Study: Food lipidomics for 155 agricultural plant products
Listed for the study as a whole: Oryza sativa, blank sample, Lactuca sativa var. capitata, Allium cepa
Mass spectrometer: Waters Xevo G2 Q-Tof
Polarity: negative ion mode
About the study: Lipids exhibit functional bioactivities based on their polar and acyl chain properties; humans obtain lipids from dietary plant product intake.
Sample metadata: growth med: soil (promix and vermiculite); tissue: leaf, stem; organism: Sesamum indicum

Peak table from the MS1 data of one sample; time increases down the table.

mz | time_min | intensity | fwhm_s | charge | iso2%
123.057 | 9.31 | 3.1e2 | 3 | - | -
693.445 | 9.31 | 2.0e2 | 6 | - | -
976.783 | 9.31 | 1.6e2 | 2 | - | -
299.199 | 9.32 | 7.1e2 | 3 | - | -
142.882 | 9.32 | 4.6e2 | 2 | - | -
695.471 | 9.32 | 2.7e2 | 2 | - | -
124.052 | 9.32 | 2.3e2 | 2 | - | -
106.043 | 9.32 | 1.6e2 | 2 | - | -
320.721 | 9.32 | 1.9e2 | 3 | - | -
107.024 | 9.32 | 1.4e2 | 3 | - | -
673.482 | 9.32 | 1.2e2 | 2 | - | -
669.432 | 9.33 | 1.4e2 | 2 | - | -
199.806 | 9.33 | 2.1e2 | 5 | - | -
169.877 | 9.33 | 1.5e2 | 5 | - | -
671.467 | 9.34 | 5.7e2 | 2 | - | -
322.708 | 9.34 | 4.8e2 | 2 | - | -
187.942 | 9.34 | 3.4e2 | 2 | - | -
136.052 | 9.34 | 2.1e2 | 2 | - | -
121.043 | 9.35 | 1.3e2 | 1 | - | -
142.885 | 9.35 | 2.1e2 | 3 | - | -
144.884 | 9.36 | 4.4e2 | 1 | - | -
758.446 | 9.36 | 3.5e2 | 2 | - | -
324.709 | 9.36 | 3.0e2 | 1 | - | -
485.283 | 9.36 | 2.7e2 | 3 | - | -
937.539 | 9.36 | 1.8e2 | 3 | - | -
146.969 | 9.37 | 4.3e2 | 2 | - | -
261.892 | 9.37 | 2.6e2 | 2 | - | -
299.202 | 9.37 | 6.7e2 | 3 | - | -
669.455 | 9.37 | 2.0e2 | 2 | - | -
197.808 | 9.37 | 4.6e2 | 4 | - | -
697.492 | 9.37 | 1.4e2 | 2 | - | -
107.026 | 9.38 | 1.5e2 | 2 | - | -
148.053 | 9.38 | 1.3e2 | 3 | - | -
187.941 | 9.39 | 2.8e2 | 3 | - | -
695.478 | 9.40 | 1.8e2 | 2 | - | -
156.899 | 9.40 | 1.2e2 | 1 | - | -
1230.132 | 9.40 | 2.4e2 | 5 | - | -
219.849 | 9.40 | 2.2e2 | 1 | - | -
696.479 | 9.40 | 1.4e2 | 3 | - | -
109.042 | 9.41 | 7.0e2 | 3 | - | -
672.475 | 9.41 | 1.9e2 | 4 | - | -
112.999 | 9.41 | 1.2e2 | 4 | - | -
951.525 | 9.42 | 1.8e2 | 4 | - | -
142.885 | 9.42 | 4.1e2 | 2 | - | -
320.716 | 9.42 | 3.5e2 | 6 | - | -
197.806 | 9.42 | 3.4e2 | 4 | - | -
146.967 | 9.42 | 3.3e2 | 2 | - | -
107.024 | 9.42 | 2.6e2 | 2 | - | -
182.837 | 9.42 | 1.4e2 | 6 | - | -
299.199 | 9.43 | 5.3e2 | 1 | - | -
485.277 | 9.43 | 2.6e2 | 2 | - | -
695.471 | 9.43 | 2.6e2 | 8 | - | -
1231.135 | 9.43 | 3.0e2 | 2 | - | -
130.040 | 9.43 | 2.0e2 | 1 | - | -
322.714 | 9.44 | 2.8e2 | 2 | - | -
973.860 | 9.44 | 2.6e2 | 2 | - | -
199.808 | 9.44 | 2.6e2 | 3 | - | -
136.054 | 9.44 | 1.5e2 | 2 | - | -
672.484 | 9.44 | 1.7e2 | 2 | - | -
257.823 | 9.44 | 1.7e2 | 2 | - | -
136.048 | 9.45 | 2.4e2 | 2 | - | -
669.432 | 9.45 | 1.5e2 | 2 | - | -
319.231 | 9.45 | 1.4e2 | 2 | - | -
216.880 | 9.45 | 1.4e2 | 2 | - | -
1232.122 | 9.45 | 2.9e2 | 2 | - | -
670.457 | 9.45 | 1.4e2 | 2 | - | -
123.057 | 9.45 | 1.4e2 | 1 | - | -
195.808 | 9.46 | 5.6e2 | 3 | - | -
973.875 | 9.46 | 6.0e2 | 1 | - | -
219.844 | 9.46 | 4.6e2 | 4 | - | -
109.039 | 9.47 | 5.5e2 | 8 | - | -
159.975 | 9.47 | 2.6e2 | 2 | - | -
1230.149 | 9.47 | 2.6e2 | 3 | - | -
162.893 | 9.47 | 2.1e2 | 1 | - | -
102.934 | 9.47 | 1.4e2 | 2 | - | -
973.852 | 9.47 | 3.4e2 | 4 | - | -
671.459 | 9.47 | 3.3e2 | 1 | - | -
144.877 | 9.48 | 2.6e2 | 2 | - | -
134.894 | 9.49 | 1.3e2 | 4 | - | -
101.931 | 9.50 | 5.6e2 | 2 | - | -
1230.101 | 9.50 | 3.0e2 | 2 | - | -
695.449 | 9.50 | 2.8e2 | 2 | - | -
111.009 | 9.50 | 1.8e2 | 3 | - | -
974.871 | 9.50 | 3.0e2 | 4 | - | -
142.877 | 9.50 | 2.1e2 | 3 | - | -
121.042 | 9.50 | 1.7e2 | 5 | - | -
122.036 | 9.50 | 1.2e2 | 2 | - | -
199.803 | 9.51 | 3.8e2 | 2 | - | -
1231.135 | 9.51 | 3.4e2 | 2 | - | -
191.019 | 9.51 | 1.9e2 | 3 | - | -
123.057 | 9.52 | 3.1e2 | 2 | - | -
669.446 | 9.52 | 2.7e2 | 2 | - | -
144.882 | 9.52 | 3.7e2 | 4 | - | -
150.065 | 9.52 | 1.5e2 | 3 | - | -
138.022 | 9.53 | 1.5e2 | 2 | - | -
127.049 | 9.53 | 1.3e2 | 2 | - | -
299.202 | 9.53 | 4.8e2 | 4 | - | -
485.280 | 9.53 | 2.7e2 | 3 | - | -
669.455 | 9.54 | 2.9e2 | 5 | - | -
693.458 | 9.56 | 1.9e2 | 4 | - | -
199.803 | 9.56 | 4.4e2 | 2 | - | -
142.880 | 9.57 | 3.9e2 | 5 | - | -
195.811 | 9.57 | 3.6e2 | 2 | - | -
144.880 | 9.57 | 3.2e2 | 2 | - | -
159.897 | 9.57 | 1.5e2 | 3 | - | -
136.051 | 9.58 | 3.6e2 | 2 | - | -
320.720 | 9.58 | 3.0e2 | 3 | - | -
146.966 | 9.58 | 4.6e2 | 3 | - | -
119.944 | 9.58 | 1.8e2 | 2 | - | -
218.877 | 9.58 | 1.6e2 | 1 | - | -
257.818 | 9.58 | 2.0e2 | 3 | - | -
187.939 | 9.58 | 1.8e2 | 5 | - | -
695.468 | 9.59 | 3.1e2 | 2 | - | -
297.868 | 9.59 | 1.7e2 | 2 | - | -
109.042 | 9.60 | 4.5e2 | 2 | - | -
137.031 | 9.61 | 1.8e2 | 2 | - | -
142.883 | 9.62 | 4.2e2 | 3 | - | -
221.847 | 9.62 | 2.6e2 | 2 | - | -
988.870 | 9.62 | 1.7e2 | 2 | - | -
219.849 | 9.62 | 4.3e2 | 3 | - | -
938.537 | 9.62 | 2.6e2 | 1 | - | -
130.039 | 9.62 | 1.7e2 | 3 | - | -
138.016 | 9.63 | 1.3e2 | 3 | - | -
299.202 | 9.63 | 7.1e2 | 4 | - | -
669.438 | 9.63 | 2.6e2 | 2 | - | -
162.843 | 9.63 | 1.5e2 | 1 | - | -
101.932 | 9.63 | 1.3e2 | 2 | - | -
158.973 | 9.63 | 6.5e2 | 1 | - | -
671.469 | 9.63 | 5.1e2 | 7 | - | -
322.721 | 9.63 | 2.9e2 | 1 | - | -
109.039 | 9.65 | 6.1e2 | 3 | - | -
134.033 | 9.65 | 1.7e2 | 4 | - | -
101.937 | 9.65 | 1.3e2 | 4 | - | -
987.858 | 9.66 | 5.1e2 | 4 | - | -
200.861 | 9.66 | 1.8e2 | 2 | - | -
1232.143 | 9.66 | 1.4e2 | 2 | - | -
219.845 | 9.67 | 4.7e2 | 2 | - | -
197.807 | 9.67 | 4.4e2 | 2 | - | -
134.037 | 9.67 | 3.1e2 | 2 | - | -
322.717 | 9.68 | 5.5e2 | 2 | - | -
187.946 | 9.68 | 1.8e2 | 3 | - | -
286.755 | 9.68 | 1.5e2 | 2 | - | -
146.966 | 9.68 | 5.7e2 | 2 | - | -
693.458 | 9.68 | 1.4e2 | 4 | - | -
987.878 | 9.68 | 3.2e2 | 4 | - | -
123.057 | 9.68 | 2.3e2 | 2 | - | -
243.902 | 9.68 | 1.5e2 | 2 | - | -
119.948 | 9.68 | 1.4e2 | 3 | - | -
1230.143 | 9.69 | 1.6e2 | 1 | - | -
319.231 | 9.69 | 1.6e2 | 2 | - | -
697.494 | 9.70 | 3.7e2 | 2 | - | -
106.042 | 9.70 | 1.3e2 | 2 | - | -
226.899 | 9.70 | 2.2e2 | 2 | - | -
221.841 | 9.70 | 1.4e2 | 2 | - | -
121.040 | 9.71 | 1.2e2 | 2 | - | -
219.844 | 9.71 | 5.5e2 | 2 | - | -
231.935 | 9.71 | 3.6e2 | 2 | - | -
1458.093 | 9.71 | 1.2e2 | 2 | - | -
299.202 | 9.72 | 6.4e2 | 7 | 1 | -
195.813 | 9.72 | 3.8e2 | 2 | - | -
121.032 | 9.72 | 2.7e2 | 2 | - | -
320.718 | 9.73 | 3.1e2 | 3 | - | -
107.027 | 9.73 | 1.9e2 | 2 | - | -
1004.859 | 9.73 | 5.6e2 | 4 | - | -
672.480 | 9.73 | 1.2e2 | 3 | - | -
106.039 | 9.74 | 2.2e2 | 3 | - | -
1231.143 | 9.74 | 1.2e2 | 2 | - | -
221.845 | 9.74 | 4.1e2 | 2 | - | -
255.828 | 9.74 | 2.4e2 | 2 | - | -
199.807 | 9.74 | 2.3e2 | 2 | - | -
319.229 | 9.75 | 1.6e2 | 2 | 1 | -
669.461 | 9.75 | 3.4e2 | 3 | - | -
1230.134 | 9.75 | 1.2e2 | 2 | - | -
322.718 | 9.76 | 3.4e2 | 3 | - | -
134.033 | 9.76 | 1.3e2 | 2 | - | -
124.051 | 9.76 | 2.1e2 | 2 | - | -
111.008 | 9.76 | 2.0e2 | 3 | - | -
107.025 | 9.77 | 1.8e2 | 2 | - | -
112.998 | 9.77 | 1.7e2 | 2 | - | -
695.457 | 9.77 | 2.7e2 | 2 | - | -
243.901 | 9.77 | 1.8e2 | 4 | - | -
179.900 | 9.78 | 1.5e2 | 1 | - | -
197.808 | 9.79 | 5.2e2 | 4 | - | -
159.979 | 9.79 | 2.0e2 | 2 | - | -
221.840 | 9.79 | 5.7e2 | 2 | - | -
195.813 | 9.79 | 4.1e2 | 3 | - | -
671.475 | 9.79 | 3.8e2 | 3 | - | -
221.847 | 9.79 | 3.4e2 | 3 | - | -
320.715 | 9.79 | 2.8e2 | 8 | - | -
162.844 | 9.79 | 1.3e2 | 2 | - | -
319.226 | 9.80 | 2.7e2 | 3 | - | -
695.472 | 9.80 | 3.2e2 | 2 | - | -
697.482 | 9.81 | 1.8e2 | 3 | - | -
144.923 | 9.81 | 1.5e2 | 2 | - | -
224.897 | 9.81 | 1.3e2 | 2 | - | -
854.699 | 9.81 | 1.2e2 | 2 | - | -
257.823 | 9.81 | 2.1e2 | 3 | - | -
937.539 | 9.82 | 5.7e2 | 2 | - | -
159.976 | 9.82 | 3.6e2 | 3 | - | -
261.894 | 9.82 | 2.4e2 | 3 | - | -
